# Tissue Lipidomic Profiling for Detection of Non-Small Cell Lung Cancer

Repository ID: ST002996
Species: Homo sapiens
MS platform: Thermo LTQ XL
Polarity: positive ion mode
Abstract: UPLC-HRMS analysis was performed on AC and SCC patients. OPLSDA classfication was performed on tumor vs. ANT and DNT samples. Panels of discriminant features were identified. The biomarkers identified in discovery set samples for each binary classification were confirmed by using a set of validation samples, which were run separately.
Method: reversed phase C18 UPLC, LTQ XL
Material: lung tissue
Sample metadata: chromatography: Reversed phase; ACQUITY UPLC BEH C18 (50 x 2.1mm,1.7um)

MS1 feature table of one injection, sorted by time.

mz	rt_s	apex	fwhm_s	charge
601.483	496	3.8e4	7	1
842.583	496	2.1e4	10	-
103.111	496	2.1e4	43	-
746.539	497	4.8e4	5	-
743.603	497	3.6e4	11	-
775.593	498	4.2e4	10	-
796.550	498	3.1e4	8	-
604.536	498	2.4e4	22	-
577.498	498	2.3e4	17	-
885.546	498	2.2e4	10	-
768.668	498	2.4e4	6	-
1229.764	498	1.9e4	5	-
102.127	499	9.6e4	32	-
768.508	499	5.5e4	12	-
807.634	499	3.1e4	14	1
800.556	500	5.3e4	10	1
768.476	500	4.5e4	12	-
199.086	500	4.4e4	10	-
966.656	500	2.2e4	10	-
315.647	500	1.8e4	9	-
768.524	501	8.3e4	13	1
784.558	501	7.2e4	4	-
769.550	501	5.6e4	15	-
768.485	502	5.0e4	8	1
768.702	502	5.0e4	10	1
1484.103	502	3.0e4	10	-
804.587	502	2.8e4	16	-
721.577	502	2.5e4	8	-
199.081	502	2.2e4	17	-
794.558	503	1.1e5	16	1
769.644	503	5.4e4	10	-
796.644	503	4.0e4	16	-
827.661	503	3.3e4	17	1
212.149	503	2.4e4	8	-
769.678	503	2.2e4	8	-
603.500	503	2.1e4	5	-
794.526	504	6.9e4	15	1
1488.132	504	5.2e4	12	1
192.150	504	5.1e4	15	-
770.564	504	4.1e4	13	-
791.569	504	3.6e4	7	-
572.488	504	3.3e4	10	-
768.381	504	3.0e4	7	3
192.401	504	2.7e4	12	-
794.776	504	2.2e4	11	-
755.541	504	1.9e4	11	-
794.664	505	8.0e4	5	1
815.561	505	7.3e4	16	-
199.088	505	4.9e4	14	-
429.615	505	3.0e4	9	-
618.641	505	2.8e4	8	-
966.626	505	2.7e4	8	-
604.510	505	2.6e4	5	-
768.857	505	2.4e4	10	-
768.498	505	5.2e4	9	1
797.631	505	5.0e4	11	-
768.797	505	1.9e4	10	-
197.077	505	1.8e4	16	-
197.157	506	8.1e4	12	-
768.675	506	6.9e4	11	-
198.654	506	5.9e4	15	-
769.523	506	4.2e4	12	-
198.905	506	3.7e4	12	-
794.401	506	3.0e4	9	3
702.588	506	2.8e4	9	-
1485.105	506	2.6e4	13	-
627.487	506	2.4e4	13	-
769.571	507	1.1e5	11	-
522.523	507	6.8e4	10	-
904.614	507	5.4e4	8	-
880.615	507	4.2e4	9	-
603.509	507	3.9e4	14	-
795.711	507	2.9e4	10	-
1486.150	507	2.0e4	19	-
794.645	508	1.9e5	16	1
795.575	508	1.1e5	7	-
814.559	508	9.5e4	17	-
816.585	508	6.4e4	12	1
794.499	508	6.0e4	10	-
794.720	508	5.1e4	14	1
768.492	508	4.6e4	13	-
818.566	508	3.9e4	37	-
768.679	508	3.5e4	9	-
795.585	509	1.6e5	13	-
768.660	509	6.2e4	13	-
812.561	509	5.6e4	10	-
794.516	509	4.7e4	10	1
741.546	509	2.2e4	19	-
333.206	509	2.0e4	4	-
197.238	509	1.8e4	12	-
794.679	510	9.6e4	15	1
836.636	510	3.9e4	5	-
742.603	510	3.2e4	14	-
523.526	510	2.5e4	11	-
1487.157	510	2.2e4	17	-
768.632	511	1.2e5	5	1
794.541	511	1.1e5	11	1
768.545	511	8.8e4	8	-
784.658	511	2.3e4	5	-
1457.050	511	1.1e5	10	1
680.460	511	1.0e5	9	-
784.560	511	8.7e4	8	-
680.506	511	8.7e4	8	1
798.625	511	2.4e4	7	-
769.663	511	2.3e4	5	-
784.645	511	2.3e4	7	-
811.536	511	2.2e4	4	-
680.452	512	7.0e4	9	1
680.515	512	5.1e4	9	1
784.630	512	4.3e4	7	1
1409.015	512	3.0e4	7	1
680.427	512	2.5e4	7	-
1431.036	513	1.0e5	9	1
721.506	513	2.4e4	8	-
772.616	514	7.9e4	13	1
1370.954	514	7.6e4	8	1
772.560	514	6.7e4	12	1
820.640	514	5.9e4	6	-
1447.028	514	5.4e4	8	-
785.613	514	3.5e4	5	-
718.602	514	3.0e4	4	-
685.434	514	2.6e4	10	-
1325.898	514	2.4e4	8	1
604.480	514	2.3e4	18	-
1473.047	515	1.1e5	12	-
722.527	515	5.3e4	8	1
1046.792	515	3.6e4	8	1
551.303	515	3.5e4	16	-
429.606	515	3.1e4	9	-
764.573	515	2.9e4	11	1
966.609	515	2.7e4	5	-
552.308	515	2.4e4	19	-
568.565	516	8.2e4	10	1
864.570	516	2.1e4	12	-
495.219	516	2.0e4	8	-
632.525	516	1.9e4	12	-
241.653	516	1.8e4	9	-
1435.031	517	5.4e4	10	1
603.497	517	4.5e4	17	-
816.573	517	3.8e4	16	-
607.376	517	3.1e4	12	-
794.549	517	2.9e4	9	-
773.551	517	2.8e4	10	-
496.239	517	2.1e4	10	-
810.544	518	8.9e4	14	1
810.662	518	8.3e4	18	1
197.163	518	8.1e4	7	-
810.526	518	6.8e4	17	1
832.580	518	5.1e4	15	1
811.656	518	4.2e4	16	-
810.742	518	4.1e4	15	-
810.455	518	3.0e4	14	-
495.235	518	3.0e4	21	-
1443.096	518	2.7e4	20	-
1472.096	518	2.6e4	17	-
788.650	518	1.9e4	10	-
747.596	518	4.4e4	14	-
294.137	518	3.5e4	20	-
603.483	518	3.3e4	13	-
607.368	518	3.0e4	12	1
810.475	518	2.9e4	15	-
799.603	519	1.9e5	21	1
1497.105	519	1.8e5	14	1
860.614	519	1.6e5	12	1
834.636	519	7.7e4	12	-
837.599	519	4.6e4	8	-
773.563	519	3.2e4	7	-
604.507	519	3.0e4	20	-
810.375	519	2.7e4	5	3
966.587	519	2.4e4	26	-
817.575	519	2.1e4	11	-
1440.048	519	1.9e4	10	1
811.580	520	1.2e5	13	-
1492.111	520	1.0e5	16	1
837.639	520	5.5e4	6	-
199.092	520	5.1e4	15	-
202.653	520	4.9e4	18	-
1386.972	520	2.9e4	14	1
202.903	520	2.7e4	19	-
315.623	520	1.9e4	18	-
197.165	521	8.8e4	10	-
1499.066	521	8.2e4	15	-
1498.106	521	7.8e4	14	-
1468.068	521	5.6e4	5	-
1490.057	521	3.8e4	11	1
1497.047	521	3.7e4	10	1
495.227	521	3.2e4	11	-
724.449	521	3.2e4	18	-
1442.089	521	3.2e4	10	-
847.638	521	2.9e4	18	-
811.712	521	1.8e4	12	-
1496.103	522	1.9e5	11	-
706.515	522	4.4e4	6	-
1470.080	522	3.9e4	12	1
1483.093	522	2.7e4	20	-
747.512	522	2.7e4	19	-
208.653	522	2.3e4	11	-
199.098	522	2.1e4	11	-
724.376	522	2.0e4	6	-
810.574	523	1.9e5	21	1
810.642	523	1.8e5	14	1
273.487	523	5.5e4	17	-
810.518	523	5.3e4	10	1
810.492	523	4.4e4	14	1
724.632	523	4.0e4	14	-
811.671	523	3.6e4	10	-
762.601	523	3.4e4	14	-
835.639	523	3.2e4	10	-
495.243	523	2.9e4	11	-
834.670	523	2.7e4	15	-
834.522	523	2.5e4	12	-
618.621	523	2.3e4	6	-
170.572	523	2.1e4	9	-
199.102	523	1.9e4	10	-
810.679	524	7.1e4	15	1
846.635	524	6.4e4	12	-
810.535	524	6.3e4	14	-
810.705	524	3.5e4	9	-
724.670	524	3.4e4	7	-
429.597	524	2.9e4	17	-
810.427	524	2.7e4	8	3
181.385	524	2.0e4	12	-
1466.056	525	1.1e5	12	1
181.134	525	4.4e4	17	-
707.515	525	2.7e4	11	-
658.540	525	1.9e5	14	1
792.555	525	1.5e5	13	1
814.611	525	6.4e4	17	-
725.553	526	1.0e5	14	-
161.008	526	5.1e4	8	-
1482.088	526	3.3e4	17	-
724.475	527	8.8e4	10	1
725.564	527	7.6e4	14	-
724.578	527	7.2e4	13	1
746.509	527	6.5e4	13	-
836.647	527	5.3e4	15	-
836.580	527	5.2e4	11	1
724.607	527	5.0e4	13	1
836.657	527	4.4e4	10	-
725.582	527	3.7e4	5	-
751.511	527	3.2e4	10	-
725.474	527	2.8e4	13	-
1458.086	528	6.7e4	13	-
160.897	528	5.0e4	9	-
724.404	528	4.4e4	12	-
724.642	528	3.6e4	10	-
724.659	528	3.4e4	6	-
725.466	528	3.2e4	13	-
724.424	528	3.2e4	17	1
732.529	528	2.2e4	18	-
1492.071	529	1.2e5	11	1
684.556	529	3.6e4	10	-
810.499	529	2.5e4	14	-
745.555	529	2.1e4	8	-
1468.108	530	1.5e5	14	1
750.579	530	6.8e4	16	1
744.555	530	6.4e4	17	1
744.619	530	5.2e4	14	1
750.591	530	4.4e4	13	-
744.569	530	4.0e4	10	1
744.637	530	3.1e4	9	1
744.529	530	2.5e4	11	-
750.511	531	7.0e4	15	1
706.515	531	3.4e4	5	-
767.558	531	3.0e4	14	-
768.627	531	2.4e4	7	-
163.899	531	2.1e4	11	-
197.160	532	6.2e4	11	-
1478.076	532	5.7e4	10	-
163.787	532	2.5e4	10	-
392.287	532	1.9e4	13	-
1494.122	532	1.8e5	11	1
773.609	532	7.6e4	16	-
806.604	532	6.4e4	12	-
169.126	533	2.9e4	25	-
674.511	533	2.7e4	26	-
733.531	533	2.0e4	17	-
778.563	534	5.1e4	18	-
772.525	534	4.9e4	28	-
750.480	534	4.4e4	13	-
793.556	534	4.3e4	5	-
810.526	534	4.0e4	7	-
1478.052	534	3.9e4	5	1
750.621	534	3.5e4	5	-
187.638	534	2.2e4	15	-
704.523	535	4.2e4	11	-
608.524	535	4.0e4	10	1
750.469	535	3.4e4	7	-
132.101	535	3.0e4	23	-
912.645	535	2.8e4	7	1
744.654	535	2.7e4	10	-
807.607	535	2.6e4	13	-
750.626	535	2.4e4	7	-
195.122	535	2.4e4	17	-
750.604	536	3.9e4	12	-
289.227	536	3.5e4	39	-
725.504	536	3.4e4	9	-
730.537	536	3.2e4	11	1
750.493	536	3.1e4	15	-
758.587	536	2.3e4	6	-
385.350	537	1.1e5	13	-
279.159	537	6.9e4	47	-
328.284	537	5.5e4	23	-
750.518	537	5.5e4	5	-
102.091	537	4.8e4	19	-
840.574	537	3.7e4	12	1
795.584	537	2.1e4	17	-
706.574	538	3.1e4	11	-
279.093	538	2.8e4	55	-
171.149	538	2.2e4	16	-
719.606	539	1.3e5	8	1
930.604	539	6.2e4	12	1
780.552	539	4.8e4	12	1
632.523	539	4.3e4	9	1
1201.964	539	4.0e4	7	1
1492.112	539	4.0e4	5	-
538.495	539	3.4e4	9	-
768.622	539	3.0e4	7	-
909.613	539	2.8e4	14	-
603.512	539	2.0e4	4	-
774.609	539	2.0e4	11	-
391.283	539	6.5e4	34	-
564.514	539	6.5e4	8	1
429.404	539	5.3e4	11	1
724.502	539	5.3e4	5	-
1262.036	539	4.2e4	8	1
770.577	539	3.9e4	8	-
770.645	539	2.6e4	14	-
638.552	539	2.5e4	5	-
226.129	539	2.4e4	15	-
1348.108	539	2.2e4	8	1
196.154	539	2.0e4	10	-
704.559	540	1.7e5	8	1
121.122	540	1.7e5	107	-
560.500	540	1.2e5	7	1
100.736	540	8.2e4	7	-
1288.052	540	4.2e4	7	1
921.857	540	3.1e4	6	1
889.580	540	2.9e4	4	1
816.578	540	2.4e4	8	-
597.591	540	2.1e4	4	-
118.086	540	2.0e4	20	-
837.598	540	1.9e4	4	-
102.127	541	1.4e5	15	-
1098.010	541	9.3e4	4	1
1084.017	541	7.5e4	6	1
793.576	541	5.7e4	8	-
1200.964	541	5.1e4	6	-
563.518	541	2.0e4	8	-
1083.018	541	2.0e4	4	-
103.111	541	1.9e4	17	-
782.604	542	1.3e5	11	1
197.168	542	5.6e4	4	-
581.541	542	3.2e4	7	-
824.615	542	1.8e4	11	-
1280.066	543	4.9e4	5	1
1294.059	543	3.1e4	4	-
538.482	543	2.6e4	9	-
1272.081	544	1.8e5	6	1
745.609	544	3.8e4	3	-
869.593	545	1.9e4	4	-
756.549	546	2.0e5	10	1
1478.149	546	7.8e4	9	1
751.562	546	6.0e4	6	-
734.971	546	5.4e4	6	-
745.557	546	4.8e4	9	-
734.010	546	2.7e4	8	-
1397.014	546	2.3e4	6	1
735.480	547	1.1e5	5	-
734.789	547	7.4e4	6	1
734.232	547	7.0e4	13	1
734.983	547	5.4e4	10	3
734.224	547	5.3e4	10	-
868.589	547	4.1e4	12	-
797.624	547	3.4e4	10	-
736.975	547	3.4e4	14	-
1480.616	547	2.5e4	4	-
734.371	548	8.4e4	6	-
429.580	548	5.3e4	4	-
727.439	548	4.2e4	13	-
734.211	548	3.7e4	14	-
736.435	548	3.4e4	6	3
1477.107	548	2.4e4	5	-
197.085	548	2.3e4	8	-
734.685	549	2.3e5	15	1
735.519	549	1.9e5	17	-
738.578	549	1.8e5	16	-
1468.073	549	1.3e5	13	-
183.770	549	9.8e4	14	-
734.800	549	9.6e4	13	2
734.318	549	8.5e4	13	2
734.344	549	7.4e4	19	-
735.386	549	6.5e4	14	2
166.019	549	5.7e4	6	-
746.059	549	5.3e4	11	-
735.112	549	5.3e4	14	3
1112.841	549	4.9e4	5	-
1469.304	549	4.8e4	5	-
1490.106	549	4.7e4	10	1
734.953	549	4.7e4	7	-
